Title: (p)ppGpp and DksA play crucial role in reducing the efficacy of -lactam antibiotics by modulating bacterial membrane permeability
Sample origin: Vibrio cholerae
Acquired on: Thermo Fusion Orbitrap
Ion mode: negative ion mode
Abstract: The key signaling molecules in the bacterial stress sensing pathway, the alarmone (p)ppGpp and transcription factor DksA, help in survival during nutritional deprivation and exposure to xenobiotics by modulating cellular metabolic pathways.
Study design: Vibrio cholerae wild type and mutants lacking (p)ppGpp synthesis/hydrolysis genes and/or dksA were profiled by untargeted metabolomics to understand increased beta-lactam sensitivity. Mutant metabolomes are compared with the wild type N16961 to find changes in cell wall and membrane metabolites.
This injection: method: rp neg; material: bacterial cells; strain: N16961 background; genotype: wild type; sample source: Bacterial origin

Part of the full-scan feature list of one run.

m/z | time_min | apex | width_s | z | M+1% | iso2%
173.926 | 10.16 | 1.0e4 | 25 | - | - | -
218.989 | 10.16 | 9.6e3 | 37 | - | - | -
714.508 | 10.19 | 2.1e4 | 25 | - | - | -
685.529 | 10.19 | 1.6e4 | 18 | - | - | -
639.007 | 10.19 | 1.5e4 | 30 | - | - | -
718.544 | 10.19 | 1.4e4 | 23 | - | - | -
785.529 | 10.19 | 1.4e4 | 18 | - | - | -
307.138 | 10.19 | 1.3e4 | 18 | - | - | -
675.007 | 10.19 | 9.8e3 | 32 | - | - | -
249.153 | 10.21 | 2.8e4 | 7 | - | - | -
315.254 | 10.21 | 2.5e4 | 14 | - | - | -
408.972 | 10.21 | 1.8e4 | 11 | - | - | -
754.464 | 10.21 | 1.5e4 | 21 | - | - | -
813.490 | 10.21 | 1.3e4 | 14 | - | - | -
407.188 | 10.21 | 8.8e3 | 20 | - | - | -
405.268 | 10.24 | 9.5e3 | 12 | - | - | -
391.094 | 10.27 | 3.0e4 | 7 | - | - | -
265.188 | 10.27 | 2.1e4 | 9 | - | - | -
459.082 | 10.27 | 1.7e4 | 7 | - | - | -
463.094 | 10.27 | 1.5e4 | 7 | - | - | -
285.207 | 10.27 | 1.2e4 | 11 | - | - | -
447.116 | 10.27 | 8.9e3 | 7 | - | - | -
307.159 | 10.30 | 3.0e4 | 7 | - | - | -
395.106 | 10.30 | 3.0e4 | 7 | - | - | -
537.098 | 10.30 | 2.8e4 | 7 | - | - | -
264.002 | 10.30 | 2.6e4 | 5 | - | - | -
325.104 | 10.30 | 2.4e4 | 7 | - | - | -
418.113 | 10.30 | 1.4e4 | 7 | - | - | -
287.223 | 10.33 | 2.2e4 | 5 | - | - | -
585.290 | 10.36 | 2.1e4 | 9 | - | - | -
70.117 | 10.36 | 1.1e4 | 7 | - | - | -
377.141 | 10.36 | 7.1e3 | 11 | - | - | -
769.011 | 10.36 | 6.3e3 | 12 | - | - | -
297.216 | 10.39 | 2.1e4 | 9 | - | - | -
297.200 | 10.39 | 1.5e4 | 9 | - | - | -
295.794 | 10.39 | 1.5e4 | 7 | - | - | -
491.087 | 10.39 | 1.4e4 | 9 | - | - | -
298.522 | 10.39 | 1.3e4 | 11 | - | - | -
411.133 | 10.39 | 1.3e4 | 9 | - | - | -
164.836 | 10.39 | 1.2e4 | 43 | - | - | -
511.001 | 10.39 | 7.0e3 | 18 | - | - | -
314.988 | 10.39 | 6.9e3 | 18 | - | - | -
617.295 | 10.42 | 2.5e4 | 7 | - | - | -
427.111 | 10.42 | 2.3e4 | 11 | - | - | -
423.099 | 10.42 | 2.3e4 | 11 | - | - | -
569.103 | 10.42 | 2.2e4 | 9 | - | - | -
495.099 | 10.42 | 1.6e4 | 9 | - | - | -
357.109 | 10.42 | 1.5e4 | 11 | - | - | -
450.118 | 10.42 | 9.5e3 | 9 | - | - | -
579.292 | 10.42 | 7.6e3 | 7 | - | - | -
746.460 | 10.42 | 7.2e3 | 7 | - | - | -
515.014 | 10.42 | 6.1e3 | 14 | - | - | -
381.247 | 10.42 | 5.7e3 | 14 | - | - | -
323.259 | 10.45 | 2.6e4 | 7 | - | - | -
297.089 | 10.45 | 1.3e4 | 12 | - | - | -
371.244 | 10.45 | 8.9e3 | 20 | - | - | -
520.911 | 10.45 | 7.9e3 | 9 | - | - | -
637.090 | 10.45 | 7.1e3 | 7 | - | - | -
377.273 | 10.48 | 2.2e4 | 57 | - | - | -
509.289 | 10.48 | 1.6e4 | 32 | - | - | -
853.500 | 10.48 | 1.5e4 | 36 | - | - | -
321.153 | 10.48 | 1.3e4 | 21 | - | - | -
650.441 | 10.48 | 8.3e3 | 7 | - | - | -
379.001 | 10.48 | 7.2e3 | 48 | - | - | -
690.509 | 10.48 | 6.9e3 | 9 | - | - | -
593.490 | 10.48 | 6.7e3 | 9 | - | - | -
776.553 | 10.48 | 6.6e3 | 25 | - | - | -
759.519 | 10.51 | 2.7e4 | 27 | 1 | 49 | -
228.991 | 10.51 | 1.3e4 | 84 | - | - | -
774.483 | 10.51 | 1.2e4 | 23 | - | - | -
113.024 | 10.51 | 9.0e3 | 100 | - | - | -
92.008 | 10.51 | 8.0e3 | 12 | - | - | -
415.001 | 10.51 | 7.7e3 | 25 | - | - | -
567.008 | 10.51 | 7.4e3 | 36 | - | - | -
499.020 | 10.51 | 7.2e3 | 7 | - | - | -
584.998 | 10.51 | 6.7e3 | 36 | - | - | -
701.003 | 10.51 | 6.6e3 | 16 | - | - | -
525.017 | 10.51 | 6.2e3 | 11 | - | - | -
313.239 | 10.54 | 2.9e4 | 12 | - | - | -
453.272 | 10.54 | 1.2e4 | 9 | - | - | -
91.014 | 10.54 | 9.8e3 | 27 | - | - | -
853.447 | 10.54 | 9.7e3 | 14 | - | - | -
315.007 | 10.54 | 9.3e3 | 44 | - | - | -
418.996 | 10.54 | 8.7e3 | 34 | - | - | -
501.036 | 10.54 | 7.9e3 | 16 | - | - | -
549.017 | 10.54 | 7.6e3 | 12 | - | - | -
302.987 | 10.54 | 7.2e3 | 85 | - | - | -
333.018 | 10.54 | 7.2e3 | 16 | - | - | -
416.998 | 10.54 | 7.0e3 | 20 | - | - | -
581.023 | 10.54 | 6.3e3 | 36 | - | - | -
145.931 | 10.54 | 6.2e3 | 25 | - | - | -
439.001 | 10.54 | 5.9e3 | 16 | - | - | -
396.991 | 10.54 | 5.2e3 | 16 | - | - | -
785.459 | 10.57 | 2.7e4 | 21 | 1 | 52 | -
704.489 | 10.57 | 2.0e4 | 9 | 1 | 35 | -
745.558 | 10.57 | 1.5e4 | 37 | - | - | -
295.228 | 10.57 | 1.3e4 | 11 | - | - | -
810.527 | 10.57 | 1.2e4 | 34 | - | - | -
251.093 | 10.57 | 1.2e4 | 21 | - | - | -
303.007 | 10.57 | 1.1e4 | 89 | - | - | -
465.018 | 10.57 | 8.6e3 | 37 | - | - | -
704.998 | 10.57 | 7.8e3 | 14 | 2 | 90 | -
178.949 | 10.57 | 6.9e3 | 28 | - | - | -
499.002 | 10.57 | 6.9e3 | 46 | - | - | -
419.013 | 10.57 | 6.6e3 | 16 | - | - | -
649.011 | 10.57 | 6.4e3 | 9 | - | - | -
227.011 | 10.57 | 6.2e3 | 34 | - | - | -
565.011 | 10.57 | 5.9e3 | 11 | - | - | -
223.020 | 10.60 | 1.6e4 | 85 | - | - | -
385.010 | 10.60 | 1.2e4 | 46 | - | - | -
319.003 | 10.60 | 1.1e4 | 89 | - | - | -
598.517 | 10.60 | 7.7e3 | 27 | - | - | -
464.998 | 10.60 | 6.9e3 | 21 | - | - | -
449.005 | 10.60 | 5.5e3 | 25 | - | - | -
674.476 | 10.63 | 3.4e4 | 27 | 1 | 43 | -
602.454 | 10.63 | 3.1e4 | 9 | 1 | 36 | -
437.115 | 10.63 | 9.5e3 | 9 | - | - | -
288.992 | 10.63 | 9.2e3 | 91 | - | - | -
617.419 | 10.63 | 8.3e3 | 27 | - | - | -
583.119 | 10.63 | 6.4e3 | 11 | - | - | -
515.131 | 10.66 | 2.6e4 | 16 | - | - | -
183.011 | 10.66 | 1.8e4 | 7 | - | - | -
168.836 | 10.66 | 6.2e3 | 9 | - | - | -
117.056 | 10.66 | 6.0e3 | 46 | - | - | -
309.713 | 10.69 | 3.5e4 | 11 | - | - | -
312.635 | 10.69 | 3.4e4 | 11 | - | - | -
645.327 | 10.69 | 3.3e4 | 11 | - | - | -
549.245 | 10.69 | 1.9e4 | 20 | - | - | -
425.149 | 10.69 | 1.2e4 | 14 | - | - | -
509.114 | 10.69 | 1.1e4 | 12 | - | - | -
395.130 | 10.69 | 6.3e3 | 7 | - | - | -
441.127 | 10.72 | 1.9e4 | 16 | - | - | -
312.630 | 10.72 | 1.8e4 | 9 | - | - | -
623.345 | 10.72 | 1.7e4 | 11 | 1 | 42 | -
77.917 | 10.72 | 1.5e4 | 9 | - | - | -
407.221 | 10.72 | 1.4e4 | 23 | - | - | -
343.156 | 10.72 | 1.3e4 | 9 | - | - | -
459.099 | 10.72 | 5.8e3 | 9 | - | - | -
311.238 | 10.75 | 3.2e4 | 9 | - | - | -
421.188 | 10.75 | 2.1e4 | 9 | - | - | -
309.718 | 10.75 | 1.7e4 | 9 | - | - | -
431.558 | 10.75 | 8.1e3 | 11 | - | - | -
341.179 | 10.75 | 5.1e3 | 9 | - | - | -
311.106 | 10.78 | 2.3e4 | 12 | - | - | -
311.227 | 10.78 | 1.4e4 | 9 | - | - | -
996.636 | 10.78 | 1.4e4 | 12 | 1 | 71 | -
537.320 | 10.78 | 8.3e3 | 7 | - | - | -
109.551 | 10.78 | 7.7e3 | 9 | - | - | -
327.164 | 10.81 | 9.8e3 | 11 | - | - | -
321.210 | 10.81 | 9.5e3 | 16 | - | - | -
369.036 | 10.81 | 8.4e3 | 80 | - | - | -
186.999 | 10.81 | 5.5e3 | 23 | - | - | -
299.259 | 10.84 | 3.2e4 | 9 | - | - | -
285.207 | 10.84 | 1.5e4 | 7 | - | - | -
245.002 | 10.84 | 1.3e4 | 126 | - | - | -
218.988 | 10.84 | 8.7e3 | 9 | - | - | -
776.457 | 10.84 | 8.6e3 | 20 | - | - | -
246.981 | 10.84 | 6.2e3 | 48 | - | - | -
207.005 | 10.84 | 5.9e3 | 37 | - | - | -
143.035 | 10.84 | 5.5e3 | 18 | - | - | -
237.036 | 10.84 | 4.7e3 | 12 | - | - | -
747.455 | 10.87 | 1.5e4 | 16 | - | - | -
762.402 | 10.87 | 1.1e4 | 14 | - | - | -
451.039 | 10.87 | 8.0e3 | 57 | - | - | -
513.018 | 10.87 | 7.7e3 | 21 | - | - | -
565.011 | 10.87 | 7.5e3 | 14 | - | - | -
447.027 | 10.87 | 6.3e3 | 14 | - | - | -
531.008 | 10.87 | 6.0e3 | 7 | - | - | -
339.008 | 10.87 | 6.0e3 | 44 | - | - | -
481.029 | 10.87 | 5.8e3 | 27 | - | - | -
426.982 | 10.87 | 5.7e3 | 16 | - | - | -
133.008 | 10.87 | 5.6e3 | 11 | - | - | -
615.008 | 10.87 | 5.6e3 | 20 | - | - | -
493.011 | 10.87 | 5.0e3 | 14 | - | - | -
579.027 | 10.87 | 4.8e3 | 23 | - | - | -
285.017 | 10.87 | 4.4e3 | 16 | - | - | -
725.472 | 10.90 | 3.2e4 | 14 | 1 | 41 | -
675.569 | 10.90 | 1.4e4 | 25 | - | - | -
341.270 | 10.90 | 1.2e4 | 12 | - | - | -
255.026 | 10.90 | 1.1e4 | 64 | - | - | -
401.005 | 10.90 | 1.0e4 | 30 | - | - | -
271.001 | 10.90 | 9.5e3 | 92 | - | - | -
127.015 | 10.90 | 8.5e3 | 41 | - | - | -
651.026 | 10.90 | 7.7e3 | 30 | - | - | -
337.010 | 10.90 | 7.5e3 | 64 | - | - | -
301.012 | 10.90 | 7.0e3 | 30 | - | - | -
563.016 | 10.90 | 7.0e3 | 7 | - | - | -
463.022 | 10.90 | 6.2e3 | 11 | - | - | -
145.087 | 10.90 | 6.1e3 | 23 | - | - | -
497.005 | 10.90 | 6.1e3 | 18 | - | - | -
325.009 | 10.90 | 6.0e3 | 27 | - | - | -
202.994 | 10.90 | 5.9e3 | 21 | - | - | -
221.004 | 10.90 | 5.5e3 | 18 | - | - | -
463.002 | 10.90 | 5.4e3 | 12 | - | - | -
595.021 | 10.90 | 5.4e3 | 12 | - | - | -
547.021 | 10.90 | 5.3e3 | 14 | - | - | -
464.278 | 10.93 | 2.9e4 | 7 | - | - | -
720.436 | 10.93 | 2.7e4 | 20 | 1 | 43 | 34
700.492 | 10.93 | 2.2e4 | 25 | 1 | 37 | -
792.435 | 10.93 | 1.9e4 | 20 | 1 | 43 | -
